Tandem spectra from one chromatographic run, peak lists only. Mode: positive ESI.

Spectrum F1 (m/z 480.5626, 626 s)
abundant (>25%): 254.2837 240.2617 477.4069 145.8747 231.1809 184.8944 95.9813 244.0928 256.2966 477.4634 351.1835 477.2851 370.3508 441.2690

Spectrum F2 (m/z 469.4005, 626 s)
abundant (>25%): 466.5334 466.3210 467.5368 467.8322 364.8561 336.9190 467.2814
less abundant (5-25%): 213.1838 268.8487 463.1219 125.9172 265.9636 268.1198 388.9786

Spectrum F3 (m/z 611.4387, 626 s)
abundant (>25%): 608.4431 586.8804 165.0778 578.4017 404.9297 283.2695 608.9439 472.8896 252.8766 608.3694 430.9174 609.4186 299.2038 396.3493

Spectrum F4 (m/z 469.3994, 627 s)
abundant (>25%): 466.5343 467.3026
less abundant (5-25%): 467.5418 201.0269 330.8326 333.9676 466.3138 395.2523 421.0785 377.8528 200.9563 292.2119 311.9429 357.1383

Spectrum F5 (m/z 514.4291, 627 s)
abundant (>25%): 511.5701 242.9218 511.8235 461.2007 226.9504 381.2377 512.5107 380.8220 449.3279 254.3217 142.9354 332.2205 375.1960 241.2621

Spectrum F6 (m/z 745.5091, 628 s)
abundant (>25%): 709.3825
less abundant (5-25%): 710.3889 693.3413
low abundance (<5%): 711.3708 564.4650 287.1142

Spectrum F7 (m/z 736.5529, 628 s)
abundant (>25%): 522.5998 226.9484 669.4647 494.5696 158.9667 733.4708 734.5388 573.5275 152.9951 733.5297 206.0867 331.1838 275.1916 494.4852

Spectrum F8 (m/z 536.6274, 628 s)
abundant (>25%): 533.3141 453.7879 257.8056 336.9333 533.3693 481.1928 490.8144 318.7993 263.0955 428.1238 189.1256 307.2365 232.0106 299.1038

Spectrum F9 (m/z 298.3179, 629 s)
abundant (>25%): 239.1338 277.1064 280.2327 163.1451 228.9590 253.8711 221.9872 296.2812 184.8909

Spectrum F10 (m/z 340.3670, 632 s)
abundant (>25%): 338.1027 191.1451 216.9190 259.1395 138.1295 175.9547 206.8728 177.1234 195.1000 237.2168 307.1872 243.1231 338.3453 184.8906

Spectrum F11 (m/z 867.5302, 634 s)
abundant (>25%): 226.9521 736.5334 522.5952 779.4643 865.6087 320.8596 660.7961 803.4756 581.3082 595.8177 796.5086 595.3430 401.2965 863.6252

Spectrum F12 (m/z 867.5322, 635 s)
abundant (>25%): 309.1644 226.9498 736.5287 669.3369 566.8845 766.4462 865.6345 670.3488 595.3533 362.9258 592.8131 523.5895 795.5012 581.3282

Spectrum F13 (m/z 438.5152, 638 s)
abundant (>25%): 371.1573 435.3804 374.8290 172.1110 197.0469 313.1667 413.1477 121.0999 274.2707 301.1769 226.9533 258.8896 283.3257 385.8126

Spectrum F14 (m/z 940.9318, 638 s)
abundant (>25%): 522.5958 523.5982 226.9504
less abundant (5-25%): 158.9634 424.9006 242.9254 524.5928 593.8130 456.8548 238.0052 664.7936 770.8480 397.2442 174.0774

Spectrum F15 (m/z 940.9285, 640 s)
abundant (>25%): 522.5965 523.5973
less abundant (5-25%): 226.9505 362.9242 938.6149 177.1683 498.9169 524.6005 664.5572 804.7787 359.1449 663.4648 243.9366 294.9289

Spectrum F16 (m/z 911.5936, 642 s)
abundant (>25%): 494.5625 495.5712
less abundant (5-25%): 226.9492 657.3477 430.9088 909.6462 181.1161 128.1669 385.1525 390.3214 635.4805 749.5402 406.1393 537.7487

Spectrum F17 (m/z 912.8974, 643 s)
abundant (>25%): 494.5677 495.5650
less abundant (5-25%): 226.9491 631.3278 909.6606 496.5687 494.4137 823.4959 294.9189 143.0042 522.5933 632.3287 666.2881 910.6509

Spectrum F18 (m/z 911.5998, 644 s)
abundant (>25%): 494.5667
less abundant (5-25%): 495.5676 909.6468 146.1222 907.6206 745.4897 226.9488 494.6634 498.9025 495.3127 760.2908 364.9316 466.5539 631.3085

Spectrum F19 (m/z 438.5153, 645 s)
abundant (>25%): 265.2659 242.2871 371.1685 268.3151 186.2219 213.2359 369.8526 295.8633 305.2582 354.9792 435.3728 241.2743 318.1953 289.1071

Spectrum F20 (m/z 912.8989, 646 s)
abundant (>25%): 494.5698 495.5663
less abundant (5-25%): 523.6028 522.6005 909.6498 226.9515 496.5713 273.2273 242.9266 357.2698 265.9503 120.0053 331.0823 469.2878

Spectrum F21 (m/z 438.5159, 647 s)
abundant (>25%): 214.2515 436.3872 242.2829 429.2896 435.3839 243.9432 435.0902 381.1129 435.2065 195.9099 388.8478 253.1738 304.9417 423.0541

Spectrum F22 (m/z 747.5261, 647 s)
abundant (>25%): 709.3799 710.3845
less abundant (5-25%): 711.3805 693.3449

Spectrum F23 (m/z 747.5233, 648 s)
abundant (>25%): 709.3799 710.3848 711.3818
less abundant (5-25%): 693.3506

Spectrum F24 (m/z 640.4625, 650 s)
abundant (>25%): 570.4453 571.4584 637.9646 637.4343 412.7278 263.2892 336.9857 272.1954 115.1180 209.1262 576.3835 102.0906 320.8600 173.1502

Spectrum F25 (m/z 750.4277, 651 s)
abundant (>25%): 709.3809 711.3798 710.3835
less abundant (5-25%): 712.3839 693.3505

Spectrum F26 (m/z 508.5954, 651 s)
abundant (>25%): 441.2930 258.2821 505.3882 506.5655 371.1548 256.2983 305.9578 310.3177 287.1582 284.2916 312.3755 376.6508 506.3902 284.2249

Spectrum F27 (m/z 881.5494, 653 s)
abundant (>25%): 398.1916 747.4950 494.2906 493.2689 309.1687 498.9030 494.5674 265.9616 550.3430 226.9507 592.8079 265.1040 748.5045 780.4576

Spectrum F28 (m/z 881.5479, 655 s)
abundant (>25%): 226.9532 779.4553 309.1635 595.3479 397.1855 747.5166 877.5877 493.2718 596.3502 167.1177 495.5739 333.9635 815.5209 435.1191

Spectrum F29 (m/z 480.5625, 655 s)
abundant (>25%): 441.2940 477.2755 469.1624 226.2509 464.5183 296.2089 478.2499 253.8867 478.3457 242.2798 439.7895 442.3157 477.3190 242.9215

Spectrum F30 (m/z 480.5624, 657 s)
abundant (>25%): 477.3413 442.2925 441.3006 470.4916 254.2931 103.0399 227.2607 343.1304 437.3726 210.1261 307.1807 413.0110 311.1735 366.4123

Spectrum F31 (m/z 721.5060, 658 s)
abundant (>25%): 718.8146 719.8177 685.4348 226.9465 719.4902 717.5996 508.5844 718.4579 652.4986 719.5374 469.2765 200.9534 304.3026
less abundant (5-25%): 371.1589

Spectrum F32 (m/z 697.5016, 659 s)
abundant (>25%): 226.9504 495.5653 695.4802 693.5367 171.1152 695.5338 474.9395 158.9670 244.1609 215.0473 262.1181 362.9293 681.0981 229.1938

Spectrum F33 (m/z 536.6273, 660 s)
abundant (>25%): 441.2896 534.5968 254.2867 284.3341 353.7988 534.3828 264.9355 533.3903 332.8156 493.4546 534.3441 413.3751 437.2519 371.1092

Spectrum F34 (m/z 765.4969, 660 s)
abundant (>25%): 697.4893 698.4883
less abundant (5-25%): 522.5917 763.5446 226.9514 762.5172 362.9358 497.2683 335.1470 494.5679 524.6037 252.8732 186.7955 441.3147

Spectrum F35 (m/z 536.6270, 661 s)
abundant (>25%): 533.3848 533.3493 265.9736 492.5468 478.5376 438.5143 453.1458 504.8287 184.8905 493.5606 534.3998 283.8360 226.9460 292.2700

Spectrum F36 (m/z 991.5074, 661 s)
abundant (>25%): 226.9508 430.9233 494.5695 987.6360 495.5571 989.7512 199.1465 892.6724 431.9542 499.3792 266.1812 533.2687 855.7966 927.2751

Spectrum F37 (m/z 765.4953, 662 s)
abundant (>25%): 697.4874 522.5980 698.4921 226.9525 158.9633 762.5505
less abundant (5-25%): 763.5309 719.4551 566.8969 498.8977 494.5719 523.6096 558.8501 763.5714

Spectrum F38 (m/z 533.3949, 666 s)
abundant (>25%): 226.9525 530.4044 529.8132 531.3579 256.2678 478.5641 494.9944 331.2274 430.9214 336.9384 531.3979 299.2588 453.8003 531.8767

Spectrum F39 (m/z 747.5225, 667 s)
abundant (>25%): 709.3801 710.3827 711.3793
less abundant (5-25%): 693.3445

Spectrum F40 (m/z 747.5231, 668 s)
abundant (>25%): 709.3810 710.3839 711.3811
low abundance (<5%): 469.2775 693.3499 712.3900

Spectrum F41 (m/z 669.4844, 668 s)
abundant (>25%): 226.9527 362.9254 665.4884 430.9144 667.4147 666.5944 158.9643 602.4235 653.4053 640.4318 667.4915 232.9067 629.2796 632.3887

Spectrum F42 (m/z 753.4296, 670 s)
abundant (>25%): 711.3785 709.3792 710.3831 712.3799
less abundant (5-25%): 693.3478 713.3815 751.5121 226.9506 695.3474 749.5077
low abundance (<5%): 750.5072 694.3541

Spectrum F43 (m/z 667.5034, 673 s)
abundant (>25%): 226.9495 362.9250 665.4747 569.4567 498.9101 665.5264 430.9162 467.8361 601.5111
less abundant (5-25%): 513.2967 136.1105 664.4150 173.1520 191.1756

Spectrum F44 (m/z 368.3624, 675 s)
abundant (>25%): 282.3161 326.3408 308.3277 283.3184
less abundant (5-25%): 327.3450 189.1007 113.1342 100.1114 121.1021 209.1145 349.3576 302.1729 366.1871 252.8735

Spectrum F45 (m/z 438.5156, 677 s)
abundant (>25%): 371.1597 358.1169 401.0182 285.0541 356.3978 395.7470 214.2580 129.9917 158.9652 372.1605 357.1383 301.0620 243.2166 281.6939

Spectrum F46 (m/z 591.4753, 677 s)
abundant (>25%): 589.3959 589.4358 588.5128 545.4191 497.2822 215.1875 226.9518 332.2495 321.2358 239.2477 282.3265 532.4688 233.2035 360.2253

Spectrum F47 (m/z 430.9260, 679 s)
abundant (>25%): 226.9528
less abundant (5-25%): 184.8873 252.8732 429.3177 428.2256 158.9621 320.8671 290.2317 165.0929 244.0832 293.2026 162.0538 404.8492 228.9649

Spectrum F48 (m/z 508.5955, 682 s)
abundant (>25%): 506.5655 505.3519 469.3358 282.3142 167.0757 235.1284 234.9972 453.7899 475.3133 395.2328 448.3626 271.3151 303.1585 256.3033

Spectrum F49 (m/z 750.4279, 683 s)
abundant (>25%): 709.3818 711.3804 710.3848
less abundant (5-25%): 712.3838 494.5643 495.5676 747.4883 522.5944 430.9046 497.3119 748.4940 713.3845 750.4170 746.8595

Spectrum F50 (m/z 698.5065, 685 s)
abundant (>25%): 226.9487 430.9184 566.8911 362.9294 634.4027 498.8986
less abundant (5-25%): 311.2938 695.4520 695.9976 672.4008 696.7433 635.4094 520.4988 158.9645

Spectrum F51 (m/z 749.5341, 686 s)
abundant (>25%): 709.3805 711.3839 710.3864
less abundant (5-25%): 494.5684 158.9652 226.9501 319.2721 480.5273 617.4278 456.8349 683.5784 705.5068 205.2048 235.0184

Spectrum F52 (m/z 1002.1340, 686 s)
abundant (>25%): 522.5974 523.6028
less abundant (5-25%): 524.6141 226.9529 267.9274 362.9269 572.4291 796.7948 281.9678 227.9573 742.4692 806.4471 589.4430 158.9631

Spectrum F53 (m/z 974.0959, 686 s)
abundant (>25%): 494.5661 495.5657
less abundant (5-25%): 496.5735 226.9527 773.5078 971.6279 362.9306 702.9006 438.4997 498.9031 838.8417 304.8273 158.9828 401.1338

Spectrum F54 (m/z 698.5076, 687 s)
abundant (>25%): 226.9488 430.9105 634.4030 696.4815
less abundant (5-25%): 696.6551 469.2726 519.9865 311.2964 655.5539 694.5169 251.1321 430.9858 696.0090 375.9668

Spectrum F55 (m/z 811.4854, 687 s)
abundant (>25%): 430.9172 809.5300 368.8819 164.9212 226.9483 232.9112 767.4985 371.1586 289.2355 297.1172 216.9307 741.5736 646.8390 566.9039

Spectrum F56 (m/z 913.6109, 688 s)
abundant (>25%): 774.5150 494.5703 522.5926 773.5247 911.6597 659.3657 911.5712 438.4949 657.3329 523.6142 118.1245 775.5090 909.6055 103.0418

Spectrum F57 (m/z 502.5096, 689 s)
abundant (>25%): 500.5188 226.9529 500.3788 500.3111 183.8801
less abundant (5-25%): 227.9512 274.2118 359.1456 399.2385 265.9600 279.1908 418.8555 436.2078 389.2530

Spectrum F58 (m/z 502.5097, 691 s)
abundant (>25%): 500.5148 184.8886 226.9515
less abundant (5-25%): 499.3723 320.8644 200.9517 197.9852 158.9676 297.1449 465.7505 166.0661 266.1255 322.8701 209.1607

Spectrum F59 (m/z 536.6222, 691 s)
abundant (>25%): 142.9375 494.5237 284.2949 478.5332 121.1022 265.9668 254.2815 158.9651 284.3357 285.3296 472.7925 248.7882 534.4067 187.8605

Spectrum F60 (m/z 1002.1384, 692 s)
abundant (>25%): 522.5986 523.6017
less abundant (5-25%): 524.5974 226.9527 998.7422 697.4709 362.9228 999.6475 494.5781 1000.5520 210.9346 271.0244 932.7664 227.9602

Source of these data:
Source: Cyanobacteria
MS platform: maXis
Preparation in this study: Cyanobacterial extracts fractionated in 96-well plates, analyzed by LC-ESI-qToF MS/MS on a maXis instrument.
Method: LC-ESI-qToF MS/MS, maXis
Data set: Cyanobacteria
Accession: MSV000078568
